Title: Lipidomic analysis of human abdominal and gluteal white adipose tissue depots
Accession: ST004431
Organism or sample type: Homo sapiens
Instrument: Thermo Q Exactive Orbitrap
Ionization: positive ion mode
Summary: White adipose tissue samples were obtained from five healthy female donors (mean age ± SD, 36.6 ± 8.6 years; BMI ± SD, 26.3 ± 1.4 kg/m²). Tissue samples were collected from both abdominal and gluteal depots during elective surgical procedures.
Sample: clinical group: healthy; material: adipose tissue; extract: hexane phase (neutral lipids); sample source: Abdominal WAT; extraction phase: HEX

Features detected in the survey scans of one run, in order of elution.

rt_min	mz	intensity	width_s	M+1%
14.05	771.613	1.1e6	21	57
14.05	483.342	1.1e5	13	-
14.10	727.529	9.5e5	21	-
14.10	734.630	7.9e5	27	48
14.10	664.589	1.6e5	11	-
14.10	831.668	1.1e5	16	-
14.14	745.597	3.5e5	24	51
14.14	787.587	2.5e5	24	-
14.14	356.289	1.3e5	117	-
14.14	659.985	9.9e4	70	-
14.14	333.301	8.4e4	43	-
14.14	342.869	8.2e4	24	-
14.19	429.241	9.9e5	67	30
14.19	740.642	5.5e5	21	49
14.19	755.656	4.1e5	13	-
14.19	399.179	3.6e5	297	-
14.19	777.639	3.4e5	13	-
14.19	643.572	2.2e5	38	-
14.19	383.316	2.2e5	19	-
14.19	583.881	2.0e5	444	-
14.19	464.896	1.1e5	311	-
14.19	459.303	1.1e5	72	-
14.19	408.231	1.1e5	65	-
14.19	546.833	9.9e4	62	-
14.19	446.889	9.7e4	62	-
14.19	490.376	8.9e4	67	-
14.19	268.200	8.6e4	75	-
14.23	732.615	1.6e6	27	47
14.23	436.343	1.2e6	321	-
14.23	701.410	7.9e5	16	50
14.23	681.423	3.4e5	19	46
14.23	753.546	2.2e5	27	56
14.23	760.644	1.7e5	24	-
14.23	358.855	1.3e5	67	-
14.23	273.262	1.3e5	327	-
14.23	642.534	1.2e5	32	-
14.23	862.787	1.2e5	246	-
14.23	275.259	1.1e5	305	-
14.23	514.411	1.1e5	292	-
14.23	372.167	1.1e5	252	-
14.23	674.413	1.0e5	276	-
14.23	571.462	1.0e5	65	-
14.23	902.750	1.0e5	54	-
14.23	719.856	9.3e4	30	-
14.23	432.282	9.0e4	70	-
14.23	301.901	8.6e4	43	-
14.23	486.380	8.5e4	35	-
14.23	549.919	8.4e4	38	-
14.28	737.571	6.5e5	30	55
14.28	620.599	4.1e5	11	-
14.28	351.100	2.8e5	110	-
14.28	594.582	2.4e5	11	-
14.28	852.798	1.8e5	380	-
14.28	573.852	1.8e5	230	-
14.28	493.123	1.5e5	319	-
14.28	928.763	9.9e4	27	-
14.28	558.403	9.8e4	19	-
14.32	901.807	1.3e5	321	-
14.37	442.126	8.0e4	27	-
14.41	423.200	3.5e5	457	-
14.41	787.540	2.7e5	11	-
14.41	422.327	1.5e5	94	-
14.41	605.513	1.4e5	11	-
14.41	615.959	1.1e5	78	-
14.41	455.315	8.5e4	16	-
14.46	642.569	5.2e5	38	-
14.46	782.585	4.4e5	11	-
14.46	765.558	2.9e5	11	-
14.46	495.836	7.2e4	22	-
14.50	393.299	5.4e5	137	-
14.50	784.647	3.5e5	13	-
14.50	789.602	2.2e5	13	-
14.50	349.061	1.0e5	32	-
14.50	538.400	9.6e4	56	-
14.55	500.396	9.5e4	19	-
14.55	337.236	8.2e4	27	-
14.55	681.998	8.1e4	19	-
14.59	694.600	6.2e5	48	47
14.59	715.530	1.0e5	19	-
14.64	699.555	4.3e5	32	44
14.64	725.571	2.0e5	29	43
14.64	336.129	1.6e5	310	-
14.68	668.584	9.1e5	16	42
14.68	301.142	9.0e5	321	-
14.68	673.540	6.0e5	24	40
14.68	666.605	5.0e5	16	48
14.68	671.561	4.1e5	13	45
14.68	394.303	1.4e5	96	-
14.73	414.271	1.1e6	324	-
14.73	782.688	2.8e5	45	43
14.73	787.642	1.9e5	37	60
14.73	820.704	9.8e4	11	-
14.77	720.615	3.0e5	32	44
14.77	427.848	9.5e4	40	-
14.82	439.380	3.6e5	19	-
14.82	889.692	1.3e5	43	-
14.82	255.160	9.7e4	252	-
14.86	677.514	1.7e6	19	45
14.86	508.547	3.2e5	11	-
14.86	686.622	1.7e5	29	-
14.86	799.644	1.2e5	11	-
14.86	433.333	8.2e4	29	-
14.90	515.893	2.3e5	543	-
14.90	858.721	1.6e5	27	-
14.90	863.676	1.4e5	46	-
14.90	267.173	1.4e5	321	-
14.90	283.227	1.1e5	72	-
14.90	884.738	1.1e5	46	-
14.90	385.211	9.4e4	78	-
14.90	411.173	9.2e4	51	-
14.95	654.618	1.2e6	13	47
14.95	834.720	1.2e6	45	57
14.95	638.658	8.2e5	13	43
14.95	758.631	5.4e5	19	55
14.95	744.615	4.4e5	19	44
14.95	763.586	3.5e5	21	48
14.95	605.551	2.5e5	11	-
14.95	749.570	2.1e5	13	-
14.95	411.348	1.7e5	32	-
14.95	781.675	1.2e5	27	-
14.95	373.296	9.9e4	35	-
14.95	364.343	9.4e4	91	-
14.99	839.675	1.1e6	43	55
14.99	634.615	2.7e5	11	-
14.99	829.633	1.6e5	11	-
14.99	855.648	1.6e5	32	-
14.99	922.772	1.2e5	35	-
14.99	668.620	1.2e5	11	-
14.99	299.222	8.8e4	51	-
15.04	813.659	1.1e6	16	56
15.04	808.704	1.1e6	19	53
15.04	746.630	1.5e5	35	-
15.04	911.727	1.5e5	13	-
15.04	261.112	1.0e5	83	-
15.08	619.529	9.9e5	13	40
15.08	546.833	1.2e5	62	-
15.13	614.574	4.5e5	13	-
15.13	909.718	1.6e5	48	-
15.13	915.707	1.1e5	32	-
15.13	270.215	8.8e4	16	-
15.17	906.261	1.4e6	13	91
15.17	860.735	1.1e6	46	61
15.17	865.691	9.6e5	51	57
15.17	878.746	2.4e5	32	63
15.17	881.662	1.6e5	21	-
15.17	437.363	1.3e5	13	-
15.17	516.393	1.2e5	59	-
15.21	648.631	9.5e5	11	44
15.21	523.473	1.5e5	16	-
15.21	420.320	1.0e5	32	-
15.26	755.561	1.7e6	21	55
15.26	781.577	5.7e5	48	-
15.26	702.538	1.1e5	51	-
15.26	852.730	1.0e5	16	-
15.30	930.777	3.4e5	35	72
15.30	935.736	1.6e5	19	-
15.30	259.133	1.5e5	185	-
15.30	550.418	9.7e4	13	-
15.30	825.774	9.3e4	13	-
15.35	628.602	1.5e6	13	45
15.35	815.671	3.6e5	37	62
15.35	778.656	3.5e5	51	56
15.35	578.524	2.0e5	35	-
15.35	783.613	1.7e5	16	-
15.35	268.199	1.1e5	27	-
15.35	933.795	9.3e4	21	-
15.35	797.743	9.0e4	16	-
15.39	409.332	5.8e5	13	-
15.39	904.762	4.0e5	62	64
15.39	383.316	3.7e5	21	-
15.39	794.688	3.0e5	24	59
15.39	754.656	2.7e5	48	53
15.39	537.573	2.2e5	11	-
15.39	799.642	2.1e5	21	64
15.39	273.186	1.3e5	308	-
15.39	354.895	1.3e5	335	-
15.43	918.726	4.0e5	59	-
15.43	478.845	1.4e5	148	-
15.48	807.591	5.6e5	19	53
15.48	447.905	3.7e5	567	-
15.48	768.672	2.3e5	24	55
15.48	773.626	1.8e5	11	-
15.48	822.719	1.4e5	43	-
15.48	651.868	1.4e5	335	-
15.48	934.809	1.3e5	11	-
15.48	911.732	1.3e5	16	-
15.48	500.396	1.1e5	32	-
15.48	300.203	9.6e4	86	-
15.48	433.332	9.0e4	13	-
15.48	373.296	8.8e4	27	-
15.53	670.599	1.6e6	19	43
15.53	701.571	1.3e6	40	49
15.53	891.707	9.7e5	51	64
15.53	451.231	3.1e5	463	-
15.53	717.545	2.6e5	40	43
15.53	691.529	1.9e5	14	-
15.53	270.978	1.8e5	431	-
15.53	551.505	1.1e5	11	-
15.57	675.555	8.8e5	22	47
15.57	677.514	7.9e5	13	-
15.57	782.582	5.6e5	16	35
15.57	909.794	1.1e5	32	-
15.57	326.233	9.6e4	19	-
15.57	255.160	9.3e4	19	-
15.61	648.631	8.5e5	14	45
15.61	784.646	6.0e5	22	52
15.61	789.602	4.6e5	22	48
15.61	269.227	3.2e5	19	-
15.61	804.672	1.5e5	54	-
15.61	641.839	1.3e5	142	-
15.61	827.675	1.2e5	27	-
15.61	559.519	9.8e4	24	-
15.61	288.254	9.4e4	27	-
15.66	335.126	6.9e5	321	-
15.66	622.615	6.2e5	11	40
15.66	644.597	4.5e5	11	47
15.75	727.587	1.2e6	32	49
15.75	817.634	1.0e6	43	55
15.75	743.561	2.6e5	30	-
15.75	299.111	2.3e5	386	-
15.75	833.608	2.3e5	38	83
15.75	425.216	2.1e5	378	-
15.75	311.930	1.7e5	394	-
15.75	410.857	1.6e5	372	-
15.80	536.439	1.1e6	22	46
15.80	810.664	4.2e5	13	-
15.80	379.917	3.1e5	580	-
15.80	815.619	2.9e5	13	-
15.80	505.865	1.8e5	340	-
15.80	369.889	1.8e5	604	-
15.80	422.883	1.6e5	321	-
15.80	879.706	1.3e5	11	-
15.80	442.302	1.1e5	30	-
15.80	490.871	1.1e5	27	-
15.80	571.462	9.9e4	22	-
15.80	792.674	9.6e4	16	-
15.84	302.145	2.0e5	393	-
15.84	703.576	1.3e5	30	-
15.84	358.151	1.1e5	145	-
15.84	417.347	1.1e5	94	-
15.84	569.435	1.1e5	24	-
15.84	767.660	9.3e4	22	-
15.84	372.137	8.6e4	32	-
15.88	853.731	1.3e5	51	-
15.88	412.854	1.0e5	32	-
15.97	815.673	6.8e5	30	65
15.97	642.618	6.4e5	13	-
15.97	779.617	3.2e5	40	42
15.97	769.576	1.7e5	16	-
16.02	810.719	8.6e5	40	57
16.02	753.602	7.2e5	38	51
16.02	912.768	7.0e5	59	60
16.02	917.723	6.1e5	59	-
16.02	943.738	1.6e5	24	89
16.02	845.714	1.3e5	19	-
16.06	748.646	1.5e6	24	50
16.06	981.280	1.1e6	13	82
16.06	980.280	1.1e6	11	-
16.06	493.426	5.8e5	13	-
16.06	812.733	4.8e5	19	46
16.06	721.611	4.8e5	13	-
16.06	775.666	3.6e5	51	-
16.06	773.545	2.7e5	43	-
16.06	822.719	2.0e5	19	-
16.06	314.147	1.9e5	380	-
16.06	879.706	1.9e5	11	-
16.06	938.786	1.8e5	16	-
16.11	886.751	1.3e6	16	58
16.11	740.668	9.5e5	38	33
16.11	521.458	4.4e5	24	-
16.11	874.751	2.2e5	21	-
16.11	711.686	1.3e5	11	-
16.11	411.173	1.3e5	21	-
16.15	467.411	1.3e6	13	31
16.15	782.686	2.9e5	43	51
16.15	774.548	2.3e5	21	-
16.20	439.379	1.1e6	21	29
16.20	932.792	7.9e5	24	58
16.20	883.680	7.3e5	19	50
16.20	809.588	7.0e5	8	-
16.20	519.442	6.0e5	13	-
16.20	465.395	4.6e5	38	-
16.20	937.752	3.3e5	16	-
16.20	800.564	2.5e5	30	-
16.20	702.865	1.6e5	273	-
16.20	265.217	1.5e5	217	-
16.24	495.442	4.7e5	16	-
16.24	911.735	4.7e5	16	62
16.24	808.703	4.4e5	35	58
16.24	935.711	4.0e5	16	-
16.24	835.605	3.3e5	13	-
16.24	754.655	3.3e5	27	51
16.24	826.580	2.8e5	27	-
16.24	547.473	2.4e5	24	-
16.24	848.736	2.3e5	40	-
16.24	522.461	1.7e5	16	-
16.24	729.521	1.5e5	108	-
16.24	853.690	1.5e5	51	-
16.29	838.693	1.7e6	35	62
16.29	906.776	1.4e6	21	63
16.29	843.649	5.5e5	40	-
16.29	777.601	5.4e5	13	-
16.29	636.630	4.8e5	11	-
16.29	857.664	4.2e5	19	61
16.29	877.576	1.6e5	16	-
16.29	573.491	1.5e5	30	-
16.29	251.001	1.4e5	267	-
16.33	824.677	9.7e5	13	56
16.33	491.411	3.3e5	19	-
16.33	529.463	2.2e5	11	-
16.33	280.163	1.7e5	321	-
16.38	909.695	1.0e6	19	57
16.38	744.611	8.3e5	24	-
16.38	411.348	7.0e5	24	-
16.38	760.581	3.6e5	27	-
16.38	502.411	1.6e5	70	-
16.38	938.782	1.6e5	16	-
16.38	692.836	1.6e5	196	-
16.42	780.672	7.6e5	40	51
16.42	437.363	7.0e5	27	23
16.42	806.687	6.8e5	40	52
16.42	463.379	3.8e5	16	-
16.42	710.683	3.4e5	29	-
16.42	273.168	3.2e5	468	-
16.42	793.707	2.1e5	32	-
16.42	785.629	2.0e5	11	-
16.42	830.690	1.7e5	70	-
16.47	803.617	1.0e6	11	47
16.47	826.692	5.2e5	21	61
16.47	940.798	3.6e5	67	-
16.47	881.762	3.0e5	56	68
16.47	945.752	2.9e5	70	-
16.47	880.760	2.6e5	40	-
16.47	845.712	1.8e5	27	-
16.47	600.469	1.6e5	67	-
16.47	273.262	1.4e5	24	-
16.51	788.753	2.9e5	19	-
16.51	861.622	2.9e5	11	-
16.51	624.849	2.1e5	300	-
16.51	300.896	1.2e5	16	-
16.55	523.473	3.8e5	35	-
16.55	824.733	2.5e5	54	-
16.55	531.409	1.5e5	19	-
16.55	901.807	1.5e5	30	-
16.60	844.653	3.7e5	32	-
16.60	855.745	3.1e5	43	77
16.60	852.598	2.1e5	11	-
16.60	819.727	1.6e5	11	-
16.60	640.587	1.5e5	16	-
16.64	843.729	1.4e6	14	27
16.64	832.703	7.6e5	22	65
16.64	656.633	7.6e5	13	50
16.64	762.735	4.7e5	38	48
16.64	804.671	3.0e5	19	-
16.64	887.638	2.8e5	14	-
16.64	365.106	2.3e5	451	-
16.64	328.082	1.8e5	380	-
16.64	637.469	1.5e5	46	-
16.64	460.364	1.5e5	46	-
16.64	483.410	1.4e5	40	-
16.64	273.185	1.3e5	48	-
16.69	817.634	1.7e6	13	56
16.69	864.709	1.6e6	16	57
16.69	869.665	7.4e5	13	63
16.69	916.742	5.3e5	30	57
16.69	837.662	2.6e5	40	-
16.69	891.730	2.4e5	35	-
16.69	811.644	2.3e5	38	-
16.69	259.133	1.5e5	46	-
16.73	876.766	7.7e5	49	65
16.73	902.781	5.1e5	32	59
16.73	833.607	4.4e5	13	62
16.73	855.705	3.8e5	49	-
16.73	907.737	3.3e5	30	65
16.73	608.636	3.2e5	11	-
16.73	540.470	2.7e5	27	-
16.73	921.697	2.5e5	22	-
16.73	532.441	1.4e5	32	-
16.78	745.576	1.0e6	24	45
16.78	430.915	9.0e5	391	-
16.78	881.721	6.3e5	46	68
16.78	294.940	3.0e5	380	-
16.78	425.136	2.6e5	388	-
16.78	565.604	2.5e5	11	-
16.78	754.685	1.4e5	13	-
16.82	719.560	5.9e5	19	49
16.82	352.898	4.1e5	391	-
16.87	536.439	1.2e6	19	48
16.87	797.608	5.3e5	30	53
16.87	399.252	1.9e5	396	-
16.87	505.864	1.5e5	40	-
16.87	766.655	1.5e5	16	-
16.91	650.646	9.7e5	14	49
16.91	771.592	8.9e5	24	51
16.91	672.628	5.8e5	11	-
16.91	732.617	5.7e5	16	53
16.91	737.576	4.3e5	11	-
16.91	488.874	3.3e5	391	-
16.91	410.857	1.6e5	35	-
16.91	573.851	1.3e5	30	-
